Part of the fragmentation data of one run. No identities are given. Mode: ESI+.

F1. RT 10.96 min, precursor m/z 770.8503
Ion m/z & height \\
158.9641 & 52 \\
226.9502 & 100 \\
294.9380 & 20 \\
362.9232 & 24 \\
430.9138 & 37 \\
498.9029 & 47 \\
566.8897 & 35 \\
632.5618 & 14 \\
725.4926 & 57 \\
725.8304 & 78 \\
726.1665 & 66 \\
726.5011 & 20 \\
726.8404 & 12 \\
744.1631 & 41 \\
744.4976 & 58 \\
744.8319 & 28 \\
745.1750 & 34 \\
745.5110 & 31 \\
749.5205 & 12 \\
768.5347 & 13 \\
768.8572 & 33 \\
769.1868 & 28 \\

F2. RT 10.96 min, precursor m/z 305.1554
Ion m/z & height \\
91.0531 & 9 \\
92.0610 & 3 \\
168.9994 & 2 \\
212.2390 & 3 \\
213.2439 & 2 \\
214.0076 & 1 \\
243.1227 & 3 \\
260.1423 & 2 \\
303.1313 & 3 \\
305.1576 & 100 \\

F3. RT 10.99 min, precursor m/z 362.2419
Ion m/z & height \\
90.9779 & 50 \\
92.9798 & 1 \\
105.0251 & 1 \\
158.9636 & 34 \\
163.0714 & 2 \\
180.1411 & 2 \\
223.9781 & 1 \\
226.9519 & 51 \\
227.9526 & 3 \\
243.0902 & 1 \\
294.3291 & 1 \\
294.9347 & 1 \\
300.0180 & 1 \\
360.3651 & 3 \\
362.2431 & 100 \\

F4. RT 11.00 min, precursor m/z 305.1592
Ion m/z & height \\
80.0497 & 3 \\
91.0499 & 4 \\
91.1105 & 1 \\
92.0600 & 2 \\
212.2195 & 2 \\
212.2411 & 2 \\
245.0720 & 1 \\
273.0736 & 1 \\
273.1419 & 2 \\
305.1562 & 100 \\

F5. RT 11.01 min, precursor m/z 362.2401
Ion m/z & height \\
90.9766 & 20 \\
91.0555 & 1 \\
158.9296 & 1 \\
158.9637 & 19 \\
195.1020 & 1 \\
226.9509 & 22 \\
228.9780 & 1 \\
229.7368 & 1 \\
240.0558 & 1 \\
268.3016 & 2 \\
316.2866 & 1 \\
360.3735 & 3 \\
362.2416 & 100 \\

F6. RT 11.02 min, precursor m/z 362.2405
Ion m/z & height \\
90.9760 & 30 \\
91.9649 & 1 \\
127.0649 & 1 \\
158.9623 & 20 \\
159.9664 & 2 \\
162.0121 & 1 \\
211.9919 & 1 \\
226.8999 & 2 \\
226.9513 & 28 \\
227.9573 & 2 \\
230.0648 & 1 \\
249.9897 & 1 \\
260.1919 & 1 \\
290.7289 & 1 \\
311.2582 & 1 \\
358.3063 & 1 \\
360.3591 & 2 \\
362.2406 & 100 \\

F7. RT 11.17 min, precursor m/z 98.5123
Ion m/z & height \\
74.9506 & 4 \\
77.9977 & 9 \\
82.9969 & 3 \\
87.0043 & 43 \\
88.0066 & 4 \\
90.9483 & 12 \\
95.0068 & 5 \\
96.0102 & 100 \\
97.0103 & 8 \\

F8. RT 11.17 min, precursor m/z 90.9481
Ion m/z & height \\
78.9853 & 14 \\
78.9985 & 26 \\
87.0015 & 65 \\
88.0048 & 100 \\
88.0227 & 17 \\
90.9457 & 32 \\

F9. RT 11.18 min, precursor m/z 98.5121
Ion m/z & height \\
74.9546 & 9 \\
78.0013 & 5 \\
80.9307 & 4 \\
86.0075 & 4 \\
87.0046 & 100 \\
87.0736 & 3 \\
88.9310 & 4 \\
90.9490 & 17 \\
95.0145 & 8 \\
96.0102 & 88 \\
97.0111 & 11 \\

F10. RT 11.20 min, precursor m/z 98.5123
Ion m/z & height \\
76.0002 & 5 \\
77.9995 & 5 \\
80.9760 & 3 \\
86.0088 & 5 \\
87.0042 & 91 \\
88.0055 & 14 \\
90.0092 & 5 \\
90.9456 & 10 \\
95.0121 & 6 \\
95.9832 & 4 \\
96.0094 & 100 \\
97.0118 & 9 \\

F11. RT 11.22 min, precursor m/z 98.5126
Ion m/z & height \\
77.9980 & 7 \\
80.9751 & 3 \\
83.0000 & 3 \\
86.0068 & 7 \\
87.0046 & 80 \\
88.0036 & 9 \\
90.9468 & 15 \\
95.0098 & 5 \\
96.0098 & 100 \\
97.0101 & 7 \\

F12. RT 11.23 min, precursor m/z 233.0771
Ion m/z & height \\
101.0199 & 2 \\
105.0331 & 3 \\
128.8970 & 3 \\
149.9810 & 2 \\
175.9297 & 3 \\
179.0022 & 5 \\
186.9286 & 2 \\
188.9236 & 10 \\
193.9299 & 5 \\
195.8867 & 2 \\
207.1297 & 2 \\
209.9464 & 11 \\
210.9494 & 3 \\
211.8738 & 2 \\
211.9413 & 17 \\
225.9124 & 2 \\
226.8930 & 2 \\
227.9681 & 3 \\
228.8959 & 2 \\
229.9513 & 5 \\
231.0564 & 2 \\
233.0776 & 100 \\

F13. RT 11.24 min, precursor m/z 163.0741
Ion m/z & height \\
84.9625 & 10 \\
102.9717 & 14 \\
105.0322 & 28 \\
115.9781 & 7 \\
116.9747 & 10 \\
117.9795 & 23 \\
126.9671 & 7 \\
127.9800 & 9 \\
131.9737 & 13 \\
135.1062 & 6 \\
136.9307 & 11 \\
139.9828 & 12 \\
141.9552 & 7 \\
142.0624 & 9 \\
143.9605 & 11 \\
150.9635 & 9 \\
157.0645 & 11 \\
157.9655 & 7 \\
158.9769 & 11 \\
159.9712 & 27 \\
160.9911 & 7 \\
163.0766 & 100 \\

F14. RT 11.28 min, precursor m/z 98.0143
Ion m/z & height \\
77.9979 & 15 \\
86.0065 & 9 \\
87.0041 & 78 \\
89.9644 & 5 \\
90.9449 & 5 \\
95.1170 & 8 \\
95.9521 & 7 \\
96.0092 & 100 \\
96.0847 & 9 \\

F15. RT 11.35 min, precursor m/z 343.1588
Ion m/z & height \\
105.0355 & 12 \\
106.0364 & 4 \\
150.9843 & 4 \\
160.9863 & 4 \\
163.0749 & 100 \\
164.0101 & 3 \\
164.0767 & 11 \\
233.0391 & 3 \\
239.8840 & 4 \\
244.8824 & 3 \\
256.8930 & 4 \\
262.8266 & 3 \\
264.8701 & 4 \\
277.8652 & 5 \\
288.8908 & 3 \\
295.3428 & 3 \\
305.2785 & 6 \\
310.8884 & 7 \\
321.9136 & 3 \\
322.3596 & 5 \\
330.8811 & 3 \\
341.1870 & 3 \\

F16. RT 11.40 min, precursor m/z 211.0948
Ion m/z & height \\
81.0673 & 5 \\
105.0324 & 28 \\
106.0347 & 3 \\
130.0872 & 3 \\
137.1306 & 2 \\
141.9722 & 2 \\
149.0600 & 100 \\
150.0634 & 16 \\
160.9962 & 3 \\
168.9561 & 2 \\
184.0984 & 2 \\
186.9743 & 3 \\
188.9251 & 3 \\
193.9244 & 2 \\
206.9260 & 4 \\
211.0948 & 5 \\

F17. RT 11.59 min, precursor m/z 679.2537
Ion m/z & height \\
103.0660 & 5 \\
337.1025 & 18 \\
338.1041 & 14 \\
339.1035 & 4 \\
340.9517 & 4 \\
365.1351 & 100 \\
366.1353 & 20 \\
367.1457 & 9 \\
399.0718 & 6 \\
425.7877 & 5 \\
495.2379 & 5 \\
541.1327 & 6 \\
556.8715 & 4 \\
558.7631 & 5 \\
564.0190 & 7 \\
573.6790 & 4 \\
606.8184 & 5 \\
612.2312 & 5 \\
624.3589 & 5 \\
638.9163 & 5 \\
654.1898 & 5 \\
659.0500 & 5 \\

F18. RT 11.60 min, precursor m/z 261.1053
Ion m/z & height \\
113.0962 & 3 \\
136.9317 & 3 \\
143.1003 & 3 \\
147.9698 & 3 \\
148.1116 & 3 \\
195.0981 & 4 \\
201.9741 & 3 \\
214.9285 & 2 \\
219.0281 & 3 \\
219.9371 & 2 \\
236.8375 & 3 \\
238.9323 & 6 \\
240.0204 & 3 \\
250.9487 & 4 \\
254.8205 & 3 \\
258.7130 & 3 \\
261.1090 & 100 \\

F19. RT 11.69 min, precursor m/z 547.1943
Ion m/z & height \\
111.1139 & 2 \\
233.0795 & 12 \\
249.0851 & 4 \\
261.8909 & 3 \\
266.9475 & 3 \\
267.1647 & 3 \\
311.0565 & 3 \\
336.9203 & 3 \\
337.1042 & 100 \\
338.1028 & 11 \\
358.3099 & 3 \\
359.3617 & 2 \\
360.8452 & 2 \\
379.7560 & 3 \\
390.8490 & 3 \\
424.2633 & 2 \\
471.9191 & 2 \\
484.1266 & 4 \\
526.9929 & 12 \\
527.4911 & 4 \\
536.9711 & 3 \\
538.0018 & 2 \\

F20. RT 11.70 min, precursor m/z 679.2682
Ion m/z & height \\
163.0540 & 9 \\
163.0800 & 9 \\
266.9999 & 9 \\
313.1093 & 10 \\
324.8489 & 7 \\
337.1065 & 64 \\
338.0938 & 12 \\
365.1357 & 100 \\
366.0863 & 9 \\
366.1421 & 47 \\
367.1369 & 9 \\
422.7411 & 8 \\
494.0012 & 7 \\
512.4370 & 7 \\
520.3680 & 10 \\
557.5811 & 12 \\
558.4504 & 7 \\
568.7591 & 9 \\
604.0423 & 7 \\
620.9182 & 8 \\
622.6042 & 7 \\
641.2823 & 8 \\

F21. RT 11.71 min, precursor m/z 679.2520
Ion m/z & height \\
90.9795 & 7 \\
135.8982 & 5 \\
149.0575 & 6 \\
197.1312 & 10 \\
228.9540 & 6 \\
233.0736 & 6 \\
241.0368 & 6 \\
255.0011 & 6 \\
306.8425 & 7 \\
337.1052 & 65 \\
338.1112 & 15 \\
364.2372 & 6 \\
365.1349 & 100 \\
366.0906 & 8 \\
366.1461 & 13 \\
429.0085 & 7 \\
432.8068 & 6 \\
540.9022 & 6 \\
580.8033 & 7 \\
594.7101 & 6 \\
603.5599 & 6 \\
628.8286 & 9 \\

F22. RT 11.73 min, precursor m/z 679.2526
Ion m/z & height \\
97.0646 & 5 \\
268.0525 & 5 \\
323.1284 & 5 \\
337.0497 & 5 \\
337.0995 & 59 \\
365.1390 & 100 \\
366.1345 & 21 \\
411.8709 & 5 \\
416.8669 & 6 \\
418.9536 & 6 \\
420.9971 & 7 \\
423.7376 & 10 \\
467.0217 & 5 \\
475.6872 & 5 \\
492.8785 & 5 \\
511.3065 & 5 \\
567.9256 & 7 \\
582.9161 & 5 \\
593.9597 & 5 \\
594.6711 & 8 \\
623.3280 & 5 \\
634.0170 & 5 \\

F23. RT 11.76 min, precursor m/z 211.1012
Ion m/z & height \\
95.0518 & 3 \\
105.0335 & 49 \\
141.9808 & 2 \\
149.0033 & 2 \\
149.0598 & 100 \\
149.9809 & 2 \\
150.0633 & 12 \\
152.9527 & 3 \\
165.1297 & 4 \\
167.0300 & 3 \\
176.9944 & 2 \\
177.0968 & 4 \\
179.0006 & 2 \\
182.9847 & 2 \\
183.0728 & 3 \\
185.1108 & 2 \\
186.9633 & 2 \\
188.9264 & 2 \\
191.9346 & 2 \\
198.9645 & 3 \\
208.9948 & 2 \\
211.1045 & 3 \\

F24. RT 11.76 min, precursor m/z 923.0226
Ion m/z & height \\
245.9384 & 8 \\
246.9213 & 6 \\
247.9339 & 17 \\
250.9089 & 5 \\
299.9254 & 4 \\
319.9310 & 8 \\
321.9279 & 13 \\
341.9358 & 10 \\
342.9195 & 6 \\
431.9424 & 4 \\
433.9392 & 5 \\
453.9489 & 8 \\
543.9536 & 5 \\
545.9565 & 6 \\
565.9629 & 20 \\
675.9803 & 4 \\
677.9741 & 30 \\
678.9764 & 5 \\
769.9799 & 5 \\
789.9933 & 54 \\
790.9950 & 11 \\
923.0120 & 100 \\

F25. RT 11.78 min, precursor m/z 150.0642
Ion m/z & height \\
80.9935 & 11 \\
104.9019 & 8 \\
105.0334 & 100 \\
106.0341 & 10 \\
106.0492 & 8 \\
120.0835 & 9 \\
122.0210 & 13 \\
126.9733 & 6 \\
135.1041 & 56 \\
144.9845 & 8 \\
145.9803 & 6 \\
150.0620 & 54 \\

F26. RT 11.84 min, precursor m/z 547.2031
Ion m/z & height \\
133.9703 & 5 \\
167.2121 & 3 \\
215.0229 & 5 \\
233.0787 & 20 \\
247.9317 & 3 \\
250.9121 & 3 \\
290.9427 & 4 \\
308.9661 & 3 \\
333.9242 & 4 \\
337.1031 & 100 \\
338.1067 & 33 \\
365.1320 & 4 \\
384.4636 & 3 \\
391.8750 & 5 \\
402.9088 & 3 \\
418.6708 & 4 \\
455.7536 & 3 \\
485.5327 & 4 \\
500.0927 & 3 \\
501.4342 & 3 \\
526.9848 & 5 \\
544.8390 & 3 \\

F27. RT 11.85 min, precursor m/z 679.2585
Ion m/z & height \\
105.0359 & 4 \\
242.7402 & 6 \\
336.1865 & 7 \\
336.9804 & 6 \\
337.1048 & 46 \\
338.1071 & 8 \\
342.2512 & 6 \\
364.1878 & 5 \\
365.1357 & 100 \\
366.1336 & 25 \\
367.1417 & 5 \\
383.8313 & 5 \\
393.9573 & 5 \\
476.3901 & 5 \\
492.9218 & 6 \\
493.4551 & 5 \\
502.8450 & 4 \\
515.1324 & 4 \\
530.1237 & 5 \\
560.9624 & 5 \\
570.8683 & 6 \\
659.3690 & 4 \\

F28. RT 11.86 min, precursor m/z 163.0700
Ion m/z & height \\
77.0405 & 23 \\
105.0349 & 100 \\
117.9836 & 6 \\
119.9759 & 8 \\
127.0757 & 8 \\
132.9617 & 14 \\
143.9547 & 6 \\

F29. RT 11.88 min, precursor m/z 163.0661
Ion m/z & height \\
77.0403 & 10 \\
105.0327 & 100 \\
106.0365 & 18 \\
117.9620 & 6 \\
118.0662 & 5 \\
127.0766 & 7 \\
128.9616 & 11 \\
134.9770 & 7 \\
135.9830 & 9 \\
153.0467 & 6 \\

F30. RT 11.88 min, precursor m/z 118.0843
Ion m/z & height \\
92.9467 & 8 \\
118.0856 & 100 \\

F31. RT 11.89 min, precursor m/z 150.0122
Ion m/z & height \\
80.9921 & 13 \\
89.0603 & 8 \\
95.0517 & 13 \\
105.0337 & 100 \\
106.0356 & 22 \\
107.0362 & 7 \\
120.0829 & 10 \\
121.9632 & 8 \\
126.9723 & 9 \\
135.1034 & 31 \\
136.1044 & 10 \\
136.9250 & 10 \\
150.0131 & 40 \\

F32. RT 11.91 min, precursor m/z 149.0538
Ion m/z & height \\
77.0364 & 9 \\
80.8982 & 11 \\
80.9936 & 8 \\
87.0460 & 16 \\
90.9493 & 9 \\
105.0336 & 100 \\
106.0356 & 6 \\
121.0651 & 5 \\
125.0219 & 11 \\
135.1035 & 20 \\
139.9765 & 5 \\

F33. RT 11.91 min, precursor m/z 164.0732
Ion m/z & height \\
105.0324 & 100 \\
116.9509 & 9 \\
119.9717 & 10 \\
122.0186 & 8 \\
139.9777 & 5 \\
147.1208 & 6 \\
149.9802 & 6 \\
152.9849 & 8 \\
164.0765 & 11 \\

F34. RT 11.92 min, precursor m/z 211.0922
Ion m/z & height \\
105.0336 & 27 \\
106.0313 & 3 \\
123.0425 & 4 \\
143.9869 & 4 \\
145.9689 & 2 \\
149.0194 & 7 \\
149.0592 & 100 \\
150.0629 & 14 \\
151.0451 & 2 \\
167.1070 & 3 \\
169.0812 & 2 \\
179.0810 & 2 \\
193.9881 & 3 \\
195.1223 & 2 \\
204.9936 & 2 \\
209.0778 & 5 \\

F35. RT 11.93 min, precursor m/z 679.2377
Ion m/z & height \\
149.0569 & 7 \\
233.0870 & 11 \\
337.0518 & 5 \\
337.1022 & 64 \\
338.1126 & 9 \\
343.0168 & 6 \\
365.1373 & 100 \\
366.1398 & 31 \\
367.1378 & 15 \\
416.7968 & 5 \\
422.0872 & 6 \\
427.8062 & 6 \\
460.7212 & 5 \\
469.0164 & 5 \\
476.9612 & 5 \\
486.4765 & 5 \\
527.3776 & 6 \\
570.9171 & 6 \\
579.3902 & 6 \\
580.0036 & 6 \\
640.8530 & 6 \\
647.5735 & 6 \\

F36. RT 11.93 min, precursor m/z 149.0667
Ion m/z & height \\
78.9958 & 5 \\
105.0335 & 100 \\
122.0302 & 5 \\
126.9976 & 5 \\
130.0103 & 5 \\
132.0033 & 7 \\

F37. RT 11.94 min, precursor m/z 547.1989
Ion m/z & height \\
133.9727 & 3 \\
151.9800 & 4 \\
180.9102 & 3 \\
227.9211 & 3 \\
233.0780 & 15 \\
291.9424 & 3 \\
322.8979 & 4 \\
337.1042 & 100 \\
338.1129 & 19 \\
339.1101 & 3 \\
375.4640 & 3 \\
378.9441 & 5 \\
391.8692 & 3 \\
400.0837 & 3 \\
404.7734 & 3 \\
469.0577 & 3 \\
470.9889 & 4 \\
472.9214 & 3 \\
492.7241 & 3 \\
520.8353 & 3 \\
526.9989 & 3 \\
527.4868 & 5 \\

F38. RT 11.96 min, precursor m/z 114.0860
Ion m/z & height \\
90.9470 & 100 \\
91.9471 & 6 \\
100.9423 & 25 \\
108.9590 & 40 \\
109.0119 & 8 \\

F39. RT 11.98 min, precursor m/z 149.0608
Ion m/z & height \\
84.9962 & 1 \\
95.0443 & 1 \\
97.0064 & 1 \\
105.0339 & 17 \\
113.9649 & 1 \\
124.9754 & 1 \\
125.0029 & 1 \\
149.0595 & 100 \\

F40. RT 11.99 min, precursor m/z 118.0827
Ion m/z & height \\
86.9928 & 4 \\
94.9411 & 4 \\
112.0227 & 7 \\
115.9640 & 8 \\
118.0858 & 100 \\

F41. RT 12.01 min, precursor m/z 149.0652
Ion m/z & height \\
78.9958 & 5 \\
90.9489 & 7 \\
105.0320 & 100 \\
106.0371 & 18 \\
117.0149 & 7 \\
119.9969 & 5 \\
120.9650 & 5 \\
121.0779 & 10 \\
121.9581 & 6 \\
131.0886 & 9 \\
134.0951 & 6 \\
135.1015 & 5 \\
141.0799 & 4 \\

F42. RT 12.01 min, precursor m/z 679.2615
Ion m/z & height \\
130.0797 & 5 \\
187.9332 & 7 \\
248.9126 & 5 \\
283.0300 & 6 \\
290.3193 & 7 \\
337.1045 & 52 \\
338.1080 & 13 \\
364.2607 & 6 \\
365.0657 & 7 \\
365.0959 & 7 \\
365.1340 & 100 \\
366.1406 & 42 \\
367.1366 & 15 \\
420.7375 & 6 \\
443.1871 & 6 \\
469.4055 & 8 \\
490.7465 & 6 \\
509.0466 & 8 \\
516.7186 & 6 \\
552.8031 & 5 \\
592.0675 & 6 \\
664.9934 & 6 \\

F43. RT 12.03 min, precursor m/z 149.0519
Ion m/z & height \\
95.0483 & 25 \\
105.0328 & 100 \\
106.0357 & 25 \\
109.1254 & 6 \\
118.9819 & 7 \\
122.0174 & 6 \\
135.0197 & 9 \\
135.1037 & 9 \\
136.0116 & 7 \\
142.9788 & 7 \\
143.0718 & 8 \\

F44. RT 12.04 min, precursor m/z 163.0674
Ion m/z & height \\
85.0273 & 7 \\
105.0337 & 100 \\
106.0333 & 20 \\
114.0196 & 8 \\
117.9773 & 21 \\
133.9770 & 11 \\
139.9768 & 10 \\
147.0517 & 9 \\
151.9710 & 10 \\
156.9613 & 11 \\

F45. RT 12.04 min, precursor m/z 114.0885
Ion m/z & height \\
86.9956 & 6 \\
90.9476 & 100 \\
91.9491 & 4 \\
96.0775 & 5 \\
100.0049 & 9 \\
100.9433 & 9 \\
103.9398 & 7 \\
108.9456 & 6 \\
108.9598 & 11 \\
114.0916 & 28 \\

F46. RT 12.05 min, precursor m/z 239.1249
Ion m/z & height \\
105.0333 & 27 \\
106.0366 & 17 \\
117.0922 & 7 \\
163.0758 & 100 \\
163.9711 & 7 \\
170.9157 & 8 \\
174.8997 & 10 \\
188.9017 & 7 \\
191.0180 & 9 \\
201.0476 & 9 \\
204.9415 & 7 \\
206.9367 & 5 \\
207.0314 & 7 \\
211.9444 & 12 \\
221.1167 & 7 \\
239.1259 & 8 \\

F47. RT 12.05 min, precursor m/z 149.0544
Ion m/z & height \\
87.0442 & 8 \\
95.0762 & 6 \\
105.0332 & 100 \\
106.0375 & 7 \\
113.9617 & 7 \\
118.0621 & 7 \\
132.0051 & 7 \\
135.1029 & 28 \\
143.0812 & 5 \\
147.0067 & 10 \\

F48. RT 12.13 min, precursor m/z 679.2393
Ion m/z & height \\
125.0335 & 7 \\
337.1047 & 67 \\
338.1132 & 51 \\
365.0910 & 12 \\
365.1342 & 100 \\
366.1440 & 30 \\
367.1642 & 11 \\
403.3330 & 7 \\
404.9804 & 8 \\
413.0538 & 10 \\
454.7114 & 8 \\
469.8999 & 7 \\
473.0259 & 7 \\
505.9553 & 14 \\
531.5234 & 7 \\
537.8918 & 7 \\
544.0853 & 9 \\
552.8083 & 7 \\
566.0648 & 14 \\
580.7451 & 7 \\
581.6901 & 8 \\
630.9440 & 7 \\

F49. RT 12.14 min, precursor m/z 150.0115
Ion m/z & height \\
87.0482 & 8 \\
95.0504 & 16 \\
99.0127 & 9 \\
105.0339 & 100 \\
117.9637 & 5 \\
125.9779 & 9 \\
131.0679 & 10 \\
131.9847 & 8 \\
135.1051 & 27 \\
136.1084 & 6 \\
150.0123 & 42 \\

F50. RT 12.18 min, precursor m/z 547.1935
Ion m/z & height \\
155.9799 & 3 \\
233.0768 & 16 \\
240.9424 & 3 \\
254.9724 & 3 \\
262.1135 & 2 \\
311.8406 & 2 \\
321.9290 & 3 \\
337.1035 & 100 \\
338.1111 & 26 \\
339.1064 & 2 \\
365.1204 & 3 \\
376.9700 & 2 \\
416.9742 & 3 \\
420.7700 & 2 \\
451.0481 & 3 \\
477.0457 & 3 \\
507.3101 & 3 \\
526.7881 & 3 \\
526.9954 & 6 \\
527.2446 & 2 \\
527.9998 & 3 \\
537.9985 & 4 \\

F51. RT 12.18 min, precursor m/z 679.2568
Ion m/z & height \\
140.0661 & 5 \\
178.9972 & 5 \\
305.9372 & 6 \\
334.2132 & 7 \\
337.1047 & 49 \\
338.1103 & 24 \\
365.1365 & 100 \\
366.1483 & 18 \\
367.1382 & 7 \\
369.8300 & 5 \\
408.9279 & 4 \\
419.7091 & 6 \\
462.0054 & 5 \\
492.9611 & 7 \\
547.9478 & 4 \\
548.5975 & 4 \\
578.8609 & 4 \\
592.7738 & 6 \\
597.8358 & 5 \\
598.8566 & 5 \\
602.6749 & 4 \\
644.7583 & 5 \\

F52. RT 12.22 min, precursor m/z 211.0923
Ion m/z & height \\
105.0331 & 31 \\
106.0371 & 4 \\
120.0880 & 3 \\
130.0816 & 4 \\
149.0595 & 100 \\
150.0630 & 10 \\
170.9125 & 2 \\
186.9613 & 2 \\
187.1122 & 2 \\
194.1217 & 2 \\
204.9704 & 2 \\

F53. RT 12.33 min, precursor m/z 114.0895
Ion m/z & height \\
90.9473 & 100 \\
100.9427 & 7 \\
108.9578 & 26 \\
114.0923 & 27 \\

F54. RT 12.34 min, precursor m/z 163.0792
Ion m/z & height \\
88.0224 & 22 \\
105.0134 & 13 \\
105.0309 & 100 \\
106.0339 & 27 \\
113.9630 & 10 \\
114.9706 & 14 \\
116.9598 & 12 \\
117.9795 & 15 \\
126.9666 & 12 \\
133.9664 & 20 \\
139.9790 & 21 \\
150.0708 & 21 \\
151.9624 & 14 \\

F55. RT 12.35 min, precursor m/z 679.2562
Ion m/z & height \\
164.9896 & 5 \\
180.0070 & 6 \\
211.0967 & 4 \\
232.9426 & 5 \\
337.1035 & 69 \\
338.1129 & 14 \\
339.1042 & 4 \\
339.9971 & 6 \\
365.1342 & 100 \\
366.1422 & 14 \\
367.1475 & 9 \\
386.8015 & 4 \\
401.8758 & 6 \\
406.1570 & 4 \\
431.6702 & 4 \\
451.4964 & 4 \\
542.7633 & 4 \\
563.9214 & 5 \\
567.2668 & 4 \\
583.0290 & 5 \\
604.9985 & 4 \\
607.4741 & 7 \\

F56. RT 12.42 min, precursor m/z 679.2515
Ion m/z & height \\
255.9060 & 5 \\
337.0554 & 8 \\
337.1064 & 72 \\
338.0997 & 10 \\
339.1096 & 4 \\
341.2366 & 5 \\
365.1335 & 100 \\
366.1353 & 17 \\
367.1385 & 4 \\
393.0084 & 4 \\
394.9839 & 7 \\
395.1128 & 4 \\
458.3719 & 4 \\
460.8823 & 4 \\
466.7347 & 5 \\
493.9721 & 4 \\
507.9553 & 5 \\
553.6685 & 4 \\
567.4368 & 6 \\
580.1932 & 4 \\
616.7014 & 4 \\
663.9305 & 6 \\

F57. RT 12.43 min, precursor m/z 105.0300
Ion m/z & height \\
77.0397 & 11 \\
78.9926 & 5 \\
87.0452 & 5 \\
95.0478 & 18 \\
105.0327 & 100 \\

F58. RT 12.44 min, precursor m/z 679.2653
Ion m/z & height \\
224.0004 & 4 \\
241.0442 & 4 \\
284.8715 & 5 \\
292.9283 & 4 \\
337.1020 & 60 \\
338.0461 & 5 \\
338.0706 & 4 \\
338.1137 & 13 \\
353.0894 & 4 \\
365.0423 & 4 \\
365.1379 & 100 \\
366.1402 & 32 \\
450.9915 & 5 \\
482.9412 & 4 \\
515.9695 & 6 \\
520.9478 & 5 \\
524.9985 & 5 \\
537.4658 & 5 \\
550.9775 & 4 \\
559.9042 & 4 \\
572.7137 & 5 \\
604.8788 & 5 \\

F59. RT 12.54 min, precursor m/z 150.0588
Ion m/z & height \\
85.0324 & 8 \\
95.0479 & 7 \\
104.0088 & 7 \\
105.0341 & 100 \\
106.0350 & 22 \\
116.9642 & 7 \\
132.0013 & 5 \\
135.1052 & 14 \\
146.0324 & 5 \\
150.0621 & 74 \\

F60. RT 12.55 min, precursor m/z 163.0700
Ion m/z & height \\
77.0366 & 25 \\
97.9634 & 16 \\
100.9690 & 20 \\
104.9508 & 32 \\
105.0336 & 100 \\
117.9768 & 17 \\

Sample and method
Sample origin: Homo sapiens
Instrument: maXis
Material: feces
Data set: Danone fermentation study
Tags: fecal, fermentation, fermented foods
Accession: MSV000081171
